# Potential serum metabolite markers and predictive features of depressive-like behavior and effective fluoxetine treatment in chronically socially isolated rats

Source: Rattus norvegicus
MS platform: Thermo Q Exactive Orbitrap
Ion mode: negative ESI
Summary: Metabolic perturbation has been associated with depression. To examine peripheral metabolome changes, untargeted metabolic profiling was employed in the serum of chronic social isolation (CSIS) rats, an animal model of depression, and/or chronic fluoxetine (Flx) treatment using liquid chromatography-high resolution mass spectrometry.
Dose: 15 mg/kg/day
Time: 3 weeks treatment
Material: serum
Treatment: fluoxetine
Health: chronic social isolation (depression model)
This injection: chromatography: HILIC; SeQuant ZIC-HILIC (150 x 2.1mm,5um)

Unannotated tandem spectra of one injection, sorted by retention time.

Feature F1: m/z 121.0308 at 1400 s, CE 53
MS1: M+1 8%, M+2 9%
55.5565 / 19,
58.8610 / 17,
62.0969 / 17,
70.2308 / 16,
71.7247 / 17,
77.1356 / 18,
94.9652 / 19,
121.0313 / 100

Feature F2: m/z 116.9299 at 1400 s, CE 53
71.0501 / 46,
73.0297 / 86,
99.9264 / 100,
116.9301 / 89

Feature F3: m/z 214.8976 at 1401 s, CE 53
61.0633 / 65,
63.9437 / 63,
107.0376 / 79,
144.0955 / 80,
169.8425 / 72,
178.9215 / 100

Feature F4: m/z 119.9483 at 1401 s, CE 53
58.0216 / 22,
61.9882 / 100,
68.2876 / 24,
103.9888 / 31,
111.5961 / 24

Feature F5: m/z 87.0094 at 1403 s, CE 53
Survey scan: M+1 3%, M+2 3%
64.8516 / 27,
68.8162 / 27,
71.5348 / 27,
75.7990 / 30,
75.9608 / 32,
77.2690 / 28,
83.6875 / 30,
87.0094 / 100

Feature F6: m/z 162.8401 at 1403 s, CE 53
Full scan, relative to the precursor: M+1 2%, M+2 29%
57.2958 / 11,
59.0330 / 13,
62.1592 / 12,
106.2673 / 16,
130.2370 / 15,
145.3755 / 13,
162.8407 / 100

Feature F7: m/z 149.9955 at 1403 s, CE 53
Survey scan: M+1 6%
50.2538 / 85,
53.4196 / 71,
60.2568 / 82,
88.9549 / 94,
92.1448 / 100

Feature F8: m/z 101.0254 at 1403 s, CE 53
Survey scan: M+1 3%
50.5142 / 86,
61.3963 / 83,
75.6824 / 89,
91.9743 / 100,
92.8972 / 84

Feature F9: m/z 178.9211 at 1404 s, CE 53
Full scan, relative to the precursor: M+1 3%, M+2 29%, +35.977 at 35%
53.7231 / 31,
57.9755 / 61,
78.8326 / 44,
80.1255 / 32,
89.5918 / 41,
89.8040 / 33,
93.7843 / 39,
122.8956 / 100

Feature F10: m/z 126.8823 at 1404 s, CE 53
51.8291 / 37,
69.6274 / 35,
82.9464 / 100,
123.4398 / 39

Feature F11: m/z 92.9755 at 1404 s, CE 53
52.6167 / 81,
55.5819 / 88,
65.2516 / 95,
73.8123 / 100,
78.2613 / 93

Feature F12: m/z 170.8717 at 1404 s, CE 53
55.9995 / 100,
84.0315 / 72,
91.9763 / 98,
108.0639 / 80,
117.9315 / 81,
136.1596 / 83

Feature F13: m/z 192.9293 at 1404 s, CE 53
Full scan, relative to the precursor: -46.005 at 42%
66.7739 / 92,
134.3238 / 100

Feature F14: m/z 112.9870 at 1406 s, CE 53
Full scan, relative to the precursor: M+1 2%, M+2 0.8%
52.1790 / 7,
66.3409 / 7,
68.9957 / 100,
69.5479 / 8,
98.0710 / 8

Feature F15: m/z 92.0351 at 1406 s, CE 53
51.9914 / 6,
53.9251 / 6,
55.1166 / 6,
57.6703 / 6,
92.0353 / 100

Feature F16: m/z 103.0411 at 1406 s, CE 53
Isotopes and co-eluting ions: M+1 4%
57.0344 / 82,
59.0137 / 93,
73.0298 / 68,
90.9889 / 29,
103.0413 / 100

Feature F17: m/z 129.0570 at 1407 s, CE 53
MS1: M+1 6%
53.9335 / 20,
66.0461 / 23,
84.9436 / 100,
120.0186 / 24,
129.0578 / 32

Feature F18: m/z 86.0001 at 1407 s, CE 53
52.3014 / 32,
55.9974 / 37,
58.3528 / 36,
72.4314 / 44,
74.1614 / 42,
86.0003 / 100

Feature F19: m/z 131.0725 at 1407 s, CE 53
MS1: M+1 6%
68.8891 / 78,
85.0663 / 100,
113.0317 / 75,
131.0725 / 88

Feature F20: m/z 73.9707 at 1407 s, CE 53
57.8734 / 81,
61.1453 / 93,
66.3943 / 100,
69.1499 / 75,
70.4166 / 88,
73.9700 / 87

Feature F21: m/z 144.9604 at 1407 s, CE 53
50.4141 / 82,
64.8898 / 90,
85.6734 / 83,
99.9488 / 91,
107.2679 / 100,
112.4561 / 80,
121.3437 / 83

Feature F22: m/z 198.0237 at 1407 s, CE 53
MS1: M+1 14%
72.0569 / 80,
114.0097 / 100,
129.9770 / 77,
130.0366 / 79,
139.0205 / 79,
158.8243 / 87

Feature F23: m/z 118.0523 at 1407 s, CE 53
54.4341 / 72,
64.2371 / 81,
66.5211 / 72,
67.3732 / 83,
74.0251 / 100,
86.0046 / 88,
90.7486 / 78,
105.4086 / 81

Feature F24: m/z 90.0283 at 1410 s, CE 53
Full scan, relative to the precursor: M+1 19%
56.9998 / 4,
57.0350 / 4,
57.3270 / 4,
57.3411 / 4,
90.0285 / 100

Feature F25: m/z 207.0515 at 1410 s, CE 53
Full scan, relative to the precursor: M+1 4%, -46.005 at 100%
54.5242 / 86,
64.1708 / 92,
81.4750 / 91,
84.5223 / 77,
88.3835 / 79,
119.3085 / 96,
162.7046 / 100,
181.2579 / 97

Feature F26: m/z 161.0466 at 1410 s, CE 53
73.0298 / 100,
90.9923 / 67,
91.9738 / 94,
101.0505 / 68,
138.0859 / 64

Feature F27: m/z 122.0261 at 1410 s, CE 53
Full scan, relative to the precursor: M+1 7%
54.9138 / 27,
61.9882 / 41,
66.9741 / 29,
68.0021 / 31,
94.0309 / 71,
122.0262 / 100

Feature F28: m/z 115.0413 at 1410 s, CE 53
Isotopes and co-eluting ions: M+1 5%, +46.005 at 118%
54.6484 / 93,
71.0825 / 91,
85.4182 / 100

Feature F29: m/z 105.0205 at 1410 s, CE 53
51.6158 / 86,
59.2505 / 92,
66.8508 / 100

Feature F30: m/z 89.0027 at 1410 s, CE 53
71.0140 / 100,
72.9934 / 25,
87.0093 / 70

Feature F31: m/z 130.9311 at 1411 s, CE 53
65.0860 / 48,
65.0895 / 45,
85.0664 / 100,
100.9476 / 50,
126.9315 / 48

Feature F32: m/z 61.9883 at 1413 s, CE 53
61.9884 / 100

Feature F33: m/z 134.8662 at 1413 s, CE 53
85.0331 / 14,
134.8668 / 100

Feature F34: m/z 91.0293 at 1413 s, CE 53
54.1378 / 27,
60.3905 / 31,
80.6159 / 37,
82.9583 / 29,
91.0297 / 100

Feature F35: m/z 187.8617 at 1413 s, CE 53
58.3128 / 46,
61.9882 / 94,
141.8695 / 100,
168.4031 / 63,
172.3622 / 51

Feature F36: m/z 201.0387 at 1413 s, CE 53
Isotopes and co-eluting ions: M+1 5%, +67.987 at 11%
80.8874 / 28,
89.0251 / 100,
119.0591 / 27,
137.9032 / 29,
166.0408 / 27,
174.1289 / 30,
185.1642 / 26

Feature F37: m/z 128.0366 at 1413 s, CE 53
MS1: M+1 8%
62.9795 / 46,
99.0479 / 55,
119.9960 / 47,
128.0368 / 100

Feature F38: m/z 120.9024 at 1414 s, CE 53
85.8196 / 82,
91.9768 / 100

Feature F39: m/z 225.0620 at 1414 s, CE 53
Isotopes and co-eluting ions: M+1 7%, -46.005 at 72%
52.3466 / 85,
161.2505 / 100

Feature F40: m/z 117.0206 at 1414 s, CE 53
55.8984 / 57,
66.9929 / 48,
73.0299 / 74,
73.9140 / 53,
98.0306 / 56,
99.9268 / 100

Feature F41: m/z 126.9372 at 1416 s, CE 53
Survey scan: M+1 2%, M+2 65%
78.4312 / 33,
82.9466 / 100,
83.6243 / 32,
87.3373 / 33,
106.5481 / 36

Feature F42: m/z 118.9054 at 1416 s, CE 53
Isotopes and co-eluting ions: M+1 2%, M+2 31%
50.2849 / 96,
54.0845 / 93,
59.3919 / 96,
65.9848 / 100,
70.1559 / 96,
111.1488 / 91

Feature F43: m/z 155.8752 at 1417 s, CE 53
55.0168 / 12,
56.3371 / 10,
56.5778 / 9,
57.9755 / 100,
66.3491 / 11,
155.8759 / 23

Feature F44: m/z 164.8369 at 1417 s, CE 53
63.2859 / 50,
123.7233 / 62,
159.8324 / 55,
164.8371 / 100

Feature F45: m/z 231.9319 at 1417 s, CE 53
55.1100 / 70,
66.1542 / 70,
82.7374 / 82,
119.7095 / 100,
134.2532 / 88,
202.5958 / 84

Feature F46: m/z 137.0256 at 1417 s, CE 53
71.7570 / 18,
72.1629 / 18,
80.7520 / 19,
93.0354 / 100

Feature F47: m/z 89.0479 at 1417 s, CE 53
71.0140 / 100,
87.0094 / 58

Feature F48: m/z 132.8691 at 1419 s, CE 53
55.6320 / 6,
79.9704 / 8,
89.3914 / 8,
125.2332 / 8,
132.8691 / 100

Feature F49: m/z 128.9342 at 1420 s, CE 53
52.8695 / 40,
62.7233 / 44,
63.5513 / 42,
82.6036 / 55,
84.9437 / 100,
122.3519 / 47,
124.9176 / 48

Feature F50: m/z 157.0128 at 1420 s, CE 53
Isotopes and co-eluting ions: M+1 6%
50.9257 / 11,
60.2599 / 14,
63.2783 / 12,
63.5426 / 13,
72.6259 / 14,
77.0451 / 16,
89.0250 / 100,
128.4670 / 14,
140.4758 / 18

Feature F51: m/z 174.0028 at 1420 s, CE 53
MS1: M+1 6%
52.7643 / 7,
56.7006 / 8,
61.9882 / 100,
90.4472 / 10,
112.1539 / 9,
146.7684 / 9

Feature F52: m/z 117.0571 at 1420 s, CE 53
54.3010 / 35,
56.1870 / 42,
56.3589 / 33,
71.0507 / 46,
99.9268 / 100,
100.7571 / 40,
115.4038 / 35

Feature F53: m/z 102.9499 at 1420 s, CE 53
57.0343 / 81,
59.0137 / 100,
73.0295 / 41,
91.9762 / 28

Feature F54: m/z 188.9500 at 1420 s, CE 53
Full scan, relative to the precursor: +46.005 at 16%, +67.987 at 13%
58.7878 / 74,
71.1025 / 71,
84.7847 / 87,
91.9734 / 94,
99.6046 / 93,
103.6689 / 84,
111.6587 / 85,
147.1999 / 100,
182.6794 / 93

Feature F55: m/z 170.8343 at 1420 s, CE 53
56.6663 / 70,
59.8017 / 83,
80.6799 / 79,
113.3917 / 87,
129.5926 / 95,
134.2615 / 86,
135.6830 / 86,
141.7369 / 100,
144.7527 / 83

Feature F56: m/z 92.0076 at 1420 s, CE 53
53.8159 / 93,
55.5322 / 84,
61.8938 / 100,
62.8012 / 97,
80.0072 / 87

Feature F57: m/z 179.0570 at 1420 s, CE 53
62.8474 / 83,
81.3835 / 81,
91.9760 / 91,
122.8965 / 100,
139.7493 / 85

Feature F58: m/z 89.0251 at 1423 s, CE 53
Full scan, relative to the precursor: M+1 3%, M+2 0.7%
71.0139 / 3,
87.0093 / 2,
89.0250 / 100

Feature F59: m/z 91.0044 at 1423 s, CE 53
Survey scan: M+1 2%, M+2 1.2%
63.6023 / 93,
79.0062 / 100

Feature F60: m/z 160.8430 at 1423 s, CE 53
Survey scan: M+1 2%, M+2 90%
54.0461 / 20,
55.3259 / 19,
56.1959 / 22,
56.2659 / 20,
61.8236 / 21,
63.4602 / 19,
69.7432 / 24,
74.0108 / 21,
75.3309 / 22,
76.5910 / 24,
85.1945 / 22,
160.8435 / 100
